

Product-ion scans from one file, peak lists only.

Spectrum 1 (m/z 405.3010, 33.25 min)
n;mz;Height
1;101.0596;3
2;303.2328;25
3;304.2363;6
4;405.3014;100
